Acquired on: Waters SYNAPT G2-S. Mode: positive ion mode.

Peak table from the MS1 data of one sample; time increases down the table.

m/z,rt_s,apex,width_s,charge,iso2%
799.679,672,3.8e2,23,-,-
430.973,672,3.6e2,24,-,-
801.624,672,3.6e2,13,-,-
689.485,673,5.9e2,40,-,-
745.539,673,5.7e2,18,-,-
720.523,673,4.2e2,30,-,-
946.758,673,3.6e2,28,-,-
843.696,674,6.2e2,6,-,-
771.550,674,3.5e2,10,-,-
672.540,674,3.5e2,6,-,-
815.712,675,4.6e2,27,-,-
539.378,675,4.3e2,29,-,-
668.621,675,3.9e2,20,-,-
787.615,675,3.6e2,14,-,-
717.513,675,3.5e2,24,-,-
693.530,676,2.1e3,11,2,-
664.534,676,1.8e3,5,1,-
795.729,676,4.3e2,14,-,-
771.609,676,3.5e2,19,-,-
782.730,676,3.5e2,11,-,-
782.723,677,9.4e2,25,-,-
761.567,677,7.2e2,25,-,-
271.060,677,4.3e2,42,-,-
836.774,677,4.3e2,17,-,-
920.731,677,4.3e2,11,-,-
703.550,677,4.1e2,70,-,-
696.650,677,3.6e2,15,-,-
485.302,679,5.6e3,6,1,-
469.328,679,5.0e3,5,1,-
820.620,679,1.8e3,38,1,-
796.738,679,9.9e2,26,-,-
842.672,679,6.8e2,33,-,-
921.731,679,6.4e2,28,-,-
789.640,679,5.6e2,6,1,-
809.742,679,5.5e2,13,-,-
768.707,679,5.3e2,25,-,-
694.548,679,4.5e2,18,-,-
896.721,679,4.3e2,11,-,-
870.742,679,4.2e2,25,-,-
718.506,679,4.2e2,9,-,-
537.489,679,4.1e2,38,-,-
771.564,679,3.7e2,21,-,-
494.353,679,3.5e2,15,-,-
827.621,679,3.5e2,6,-,-
682.508,680,7.0e2,21,-,-
522.595,680,5.8e2,14,-,-
717.504,680,5.1e2,9,-,-
499.317,680,4.3e2,13,-,-
867.681,680,4.2e2,8,-,-
821.741,680,4.2e2,118,-,-
908.699,680,4.1e2,19,-,-
789.615,680,4.1e2,9,-,-
829.722,680,3.7e2,18,-,-
379.193,680,3.5e2,42,-,-
845.693,681,6.3e2,16,-,-
733.516,681,5.2e2,6,-,-
816.657,681,5.2e2,38,-,-
874.784,681,5.1e2,69,-,-
813.596,681,4.8e2,19,-,-
694.534,682,7.9e2,16,-,-
803.644,682,7.2e2,16,-,-
733.532,682,5.3e2,14,-,-
551.507,682,5.2e2,10,-,-
483.344,682,4.9e2,18,-,-
756.640,682,4.8e2,10,-,-
351.017,682,4.8e2,23,-,-
822.626,682,4.6e2,21,-,-
828.701,682,4.0e2,39,-,-
864.679,682,3.7e2,35,-,-
839.653,682,3.6e2,13,-,-
826.702,682,3.6e2,7,-,-
620.509,683,1.1e3,3,-,-
801.691,683,5.3e2,13,-,-
621.359,683,3.9e2,23,-,-
828.653,683,3.7e2,14,-,-
489.287,684,6.0e2,79,-,-
855.682,684,5.7e2,14,-,-
787.615,684,4.9e2,7,-,-
577.446,684,4.2e2,17,-,-
804.652,685,4.6e2,26,-,-
902.726,685,4.5e2,31,-,-
806.719,685,4.3e2,16,1,-
813.692,685,4.2e2,45,-,-
836.764,686,7.0e2,15,1,-
544.456,686,6.0e2,43,-,-
761.583,686,5.1e2,5,-,-
795.725,686,4.8e2,40,-,-
785.661,686,4.4e2,21,-,-
645.468,686,4.1e2,13,-,-
351.141,686,3.8e2,29,-,-
731.579,686,3.6e2,22,-,-
476.407,686,3.5e2,5,-,-
640.586,687,5.5e3,7,1,11
309.279,687,4.5e2,107,-,-
714.589,687,4.3e2,17,-,-
827.713,687,4.2e2,14,-,-
814.575,687,4.1e2,12,-,-
857.682,687,3.7e2,6,-,-
689.529,687,3.5e2,6,-,-
789.634,688,7.4e2,22,-,-
869.708,688,5.4e2,12,-,-
658.510,688,3.5e2,40,-,-
866.687,689,4.8e2,25,1,-
877.718,689,4.7e2,28,-,-
896.762,689,3.7e2,14,-,-
705.545,689,3.6e2,12,-,-
801.683,689,3.6e2,19,-,-
489.290,691,3.7e2,10,-,-
327.253,692,8.5e3,4,1,-
1035.746,692,4.8e3,4,1,24
127.112,692,6.2e2,4,-,-
768.709,692,5.2e2,22,-,-
837.769,692,4.0e2,9,-,-
462.392,692,4.0e2,5,-,-
610.575,693,1.0e3,7,1,-
689.486,693,6.8e2,28,-,-
775.625,693,4.4e2,26,-,-
493.354,693,3.9e2,9,-,-
921.716,693,3.7e2,35,-,-
350.253,693,3.6e2,16,-,-
551.502,694,7.7e2,30,-,-
770.563,694,5.0e2,40,-,-
764.557,694,4.4e2,27,-,-
473.307,694,4.2e2,22,-,-
814.639,694,3.9e2,15,-,-
794.720,695,9.4e2,24,-,-
832.687,695,7.4e2,10,-,-
790.584,695,6.6e2,5,-,-
827.708,695,6.3e2,28,-,-
858.704,695,5.8e2,20,1,-
549.487,695,4.7e2,81,-,-
841.718,695,4.2e2,24,-,-
867.677,695,4.1e2,14,-,-
414.980,695,3.8e2,19,-,-
742.617,695,3.8e2,35,-,-
801.633,696,4.8e2,7,1,-
825.770,696,4.6e2,14,-,-
768.699,696,4.1e2,6,-,-
854.654,696,3.7e2,11,-,-
809.570,697,6.5e2,9,1,-
335.022,697,4.9e2,27,-,-
638.555,697,4.8e2,8,-,-
691.495,698,6.8e2,7,-,-
539.371,698,5.1e2,5,-,-
827.660,698,4.7e2,21,-,-
876.713,698,4.6e2,9,-,-
794.599,698,4.5e2,23,-,-
898.787,698,4.4e2,17,-,-
822.667,698,4.2e2,20,-,-
790.643,698,3.8e2,27,-,-
666.603,699,8.0e2,21,1,-
950.709,699,7.2e2,5,1,-
919.708,699,6.3e2,39,-,-
820.743,699,5.1e2,14,-,-
773.664,699,5.0e2,24,-,-
783.607,699,4.9e2,8,-,-
692.615,699,4.5e2,20,-,-
841.729,699,4.3e2,48,-,-
816.587,699,4.3e2,13,-,-
533.314,699,4.2e2,17,-,-
810.628,699,3.5e2,8,-,-
846.754,699,3.5e2,26,-,-
722.550,700,1.5e3,15,2,-
775.614,700,4.1e2,16,-,-
686.557,700,4.0e2,10,-,-
593.597,700,3.5e2,6,-,-
734.524,700,3.5e2,18,-,-
255.065,701,5.0e2,42,-,-
919.721,701,4.5e2,20,-,-
790.575,701,4.1e2,12,-,-
566.384,701,3.6e2,9,-,-
691.488,703,1.5e3,7,1,-
895.710,703,7.7e2,5,-,-
808.737,703,6.9e2,51,-,-
670.561,703,6.2e2,12,-,-
903.730,703,4.7e2,20,1,-
733.516,703,4.1e2,33,-,-
777.535,703,3.6e2,16,-,-
906.685,704,6.2e2,15,1,-
667.561,704,6.0e2,7,-,-
921.737,704,5.5e2,39,-,-
761.602,704,4.2e2,42,-,-
815.669,704,4.1e2,10,-,-
856.728,704,3.9e2,59,-,-
701.528,704,3.6e2,16,-,-
824.765,705,7.9e2,30,-,-
816.600,705,4.8e2,6,-,-
907.688,705,4.4e2,20,-,-
675.516,706,6.7e2,15,1,51
823.764,706,5.5e2,13,-,-
667.454,706,4.8e2,11,-,-
735.537,706,4.4e2,6,-,-
734.538,706,4.2e2,20,-,-
626.663,707,5.1e2,9,-,-
539.354,707,4.5e2,35,-,-
783.602,707,4.4e2,29,-,-
811.587,708,5.9e2,15,-,-
719.516,708,5.0e2,16,1,-
549.404,708,3.6e2,11,-,-
172.095,708,3.5e2,15,-,-
921.727,709,5.1e2,10,-,-
782.712,709,5.0e2,6,-,-
395.209,709,4.9e2,18,-,-
633.510,709,4.4e2,21,-,-
864.675,709,4.3e2,41,-,-
802.697,709,4.3e2,47,-,-
917.704,709,3.6e2,24,-,-
747.577,709,3.5e2,7,-,-
506.317,710,7.5e2,72,-,-
663.456,710,7.1e2,15,-,-
638.478,710,6.1e2,11,-,-
849.771,710,4.8e2,45,-,-
702.535,710,3.8e2,27,1,-
796.737,711,1.7e3,29,-,-
782.726,711,1.0e3,9,-,-
485.303,711,9.6e2,5,-,-
898.776,711,9.2e2,19,1,-
429.241,711,8.7e2,11,-,-
862.661,711,8.2e2,12,1,-
818.669,711,8.0e2,6,-,-
874.783,711,7.9e2,8,-,-
815.710,711,7.1e2,8,-,-
780.705,711,6.7e2,27,-,-
760.587,711,5.7e2,18,-,-
706.499,711,4.5e2,13,-,-
552.506,711,4.4e2,50,-,-
509.455,711,4.2e2,23,-,-
842.703,711,4.2e2,11,-,-
402.358,711,4.1e2,86,-,-
816.582,711,3.7e2,10,-,-
881.697,711,3.6e2,20,-,-
792.706,711,3.6e2,18,-,-
875.694,711,3.5e2,19,-,-
570.597,712,3.4e3,7,1,-
280.096,712,4.4e2,9,-,-
821.738,712,3.8e2,11,-,-
836.644,712,3.8e2,11,-,-
795.611,712,3.6e2,13,-,-
829.680,713,4.9e2,12,-,-
788.630,713,4.4e2,27,-,-
891.660,713,4.3e2,9,-,-
819.629,713,4.2e2,13,-,-
635.490,713,3.8e2,9,-,-
133.064,713,3.6e2,48,-,-
879.738,713,3.5e2,23,-,-
626.659,715,3.6e3,13,1,13
818.636,715,8.6e2,12,-,-
429.239,716,7.5e2,15,-,-
792.598,716,6.6e2,7,1,-
628.550,716,5.0e2,26,-,-
820.656,716,4.6e2,13,-,-
870.740,716,4.5e2,29,-,-
833.689,716,3.9e2,13,-,-
783.572,716,3.7e2,28,-,-
719.521,717,8.0e2,52,-,-
774.604,717,6.8e2,8,-,-
820.609,717,6.3e2,15,-,-
566.390,717,6.0e2,49,-,-
895.720,717,5.5e2,14,-,-
834.742,717,4.8e2,7,-,-
837.773,717,4.5e2,26,-,-
818.619,717,4.3e2,13,-,-
827.631,717,4.3e2,9,-,-
789.589,717,3.9e2,18,-,-
649.481,718,9.1e2,27,-,-
850.778,718,5.9e2,17,-,-
782.602,718,4.7e2,7,-,-
771.553,718,4.5e2,18,-,-
830.683,718,4.2e2,15,-,-
747.548,718,3.6e2,7,-,-
870.660,718,3.6e2,4,-,-
782.714,719,6.3e2,5,-,-
703.544,719,5.2e2,16,1,-
842.665,719,4.0e2,27,-,-
677.506,719,4.0e2,11,-,-
698.587,719,3.6e2,22,-,-
557.410,719,3.6e2,28,-,-
1096.841,719,3.6e2,8,-,-
803.632,719,3.5e2,12,-,-
227.201,720,1.5e3,116,-,-
858.701,720,6.9e2,17,-,-
733.531,720,6.2e2,18,-,-
811.758,720,5.2e2,36,-,-
919.694,720,4.8e2,28,-,-
883.710,720,4.7e2,13,-,-
844.699,720,4.5e2,16,-,-
269.102,720,4.4e2,8,-,-
705.499,720,4.3e2,12,-,-
522.388,720,4.0e2,20,-,-
668.617,720,3.9e2,76,-,-
656.484,720,3.6e2,8,-,-
667.451,721,5.1e2,12,-,-
633.506,721,4.9e2,26,-,-
650.482,721,4.7e2,15,-,-
790.590,721,4.5e2,18,-,-
845.696,722,8.3e2,36,-,-
768.706,722,7.1e2,23,-,-
804.650,722,5.6e2,38,-,-
774.613,722,5.5e2,6,-,-
782.566,722,5.5e2,15,-,-
862.785,722,5.0e2,33,-,-
820.645,722,4.9e2,12,-,-
875.794,722,4.9e2,28,1,-
667.457,722,4.7e2,10,-,-
799.677,722,4.2e2,40,-,-
893.706,722,3.5e2,12,-,-
921.728,723,5.5e2,5,-,-
775.616,723,5.3e2,19,-,-
751.559,723,4.7e2,7,-,-
561.363,723,4.0e2,8,-,-
867.686,723,3.9e2,36,-,-
896.771,723,3.8e2,22,-,-
898.784,724,6.9e2,11,-,-
801.639,724,5.3e2,14,-,-
846.752,724,4.1e2,62,-,-
656.581,724,3.9e2,14,-,-
843.707,724,3.5e2,11,-,-
801.690,725,8.0e2,10,-,-
638.485,725,5.3e2,17,1,-
706.508,725,5.2e2,37,-,-
870.692,725,4.6e2,15,-,-
677.473,725,4.6e2,26,-,-
739.575,725,4.5e2,18,-,-
831.658,725,4.4e2,5,-,-
790.581,725,4.0e2,15,-,-
797.625,725,3.6e2,14,-,-
751.570,726,1.2e3,16,2,-
815.651,726,1.0e3,64,-,-
848.767,726,8.1e2,26,-,-
814.588,726,6.2e2,42,-,-
797.744,726,6.1e2,29,-,-
326.378,726,5.6e2,56,-,-
199.180,726,4.4e2,9,-,-
705.544,726,4.2e2,15,-,-
759.556,726,3.9e2,9,-,-
906.689,726,3.7e2,11,-,-
172.094,726,3.6e2,10,-,-
843.682,728,1.5e3,55,1,-
831.681,728,1.4e3,27,-,-
810.752,728,1.3e3,13,-,-
836.770,728,1.0e3,42,-,-
857.698,728,9.7e2,83,-,-
823.755,728,7.9e2,31,-,-
654.603,728,7.8e2,8,-,-
677.512,728,7.5e2,15,1,-
797.740,728,7.3e2,38,-,-
870.703,728,6.5e2,22,-,-
871.716,728,6.5e2,11,-,-
645.457,728,6.5e2,14,-,-
853.726,728,5.9e2,20,1,-
896.720,728,5.5e2,6,1,-
783.727,728,5.1e2,15,-,-
733.573,728,4.8e2,15,-,-
661.538,728,4.7e2,13,-,-
872.770,728,4.5e2,34,-,-
351.100,728,4.4e2,10,-,-
510.327,728,4.4e2,66,-,-
766.688,728,4.3e2,37,-,-
506.319,728,4.1e2,18,-,-
695.592,728,3.8e2,10,-,-
855.680,729,6.5e2,5,1,-
747.554,729,6.2e2,29,-,-
806.720,729,5.4e2,50,-,-
893.696,729,4.8e2,19,1,-
828.705,729,4.8e2,17,-,-
823.765,729,3.5e2,8,-,-
673.498,729,3.5e2,12,-,-
841.670,730,8.1e2,16,1,-
830.669,730,6.0e2,47,-,-
821.739,730,4.5e2,23,-,-
681.576,730,3.9e2,10,-,-
689.529,730,3.8e2,28,-,-
552.635,730,3.8e2,49,-,-
839.710,730,3.6e2,12,-,-
689.480,731,7.6e2,17,1,57
845.705,731,5.9e2,9,-,-
365.137,731,4.4e2,35,-,-
483.219,731,4.3e2,46,-,-
919.719,731,4.1e2,21,-,-
828.712,731,3.6e2,20,-,-
770.558,732,5.7e2,36,-,-
701.529,732,5.5e2,16,-,-
734.546,732,5.2e2,13,-,-
598.626,732,4.6e2,30,-,-
103.956,732,4.4e2,34,-,-
512.415,732,4.3e2,101,-,-
718.561,732,4.1e2,10,-,-
803.652,733,9.3e2,37,-,-
829.668,733,8.7e2,9,-,-
808.743,733,6.6e2,20,-,-
857.686,733,5.0e2,11,-,-
523.411,733,4.4e2,5,-,-
922.733,733,3.7e2,21,-,-
900.786,733,3.6e2,14,-,-
539.383,734,1.3e3,6,-,-
836.759,734,6.9e2,18,-,-
489.286,734,6.4e2,45,-,-
717.506,735,8.4e2,16,1,-
696.577,735,5.4e2,46,-,-
462.290,735,5.4e2,24,-,-
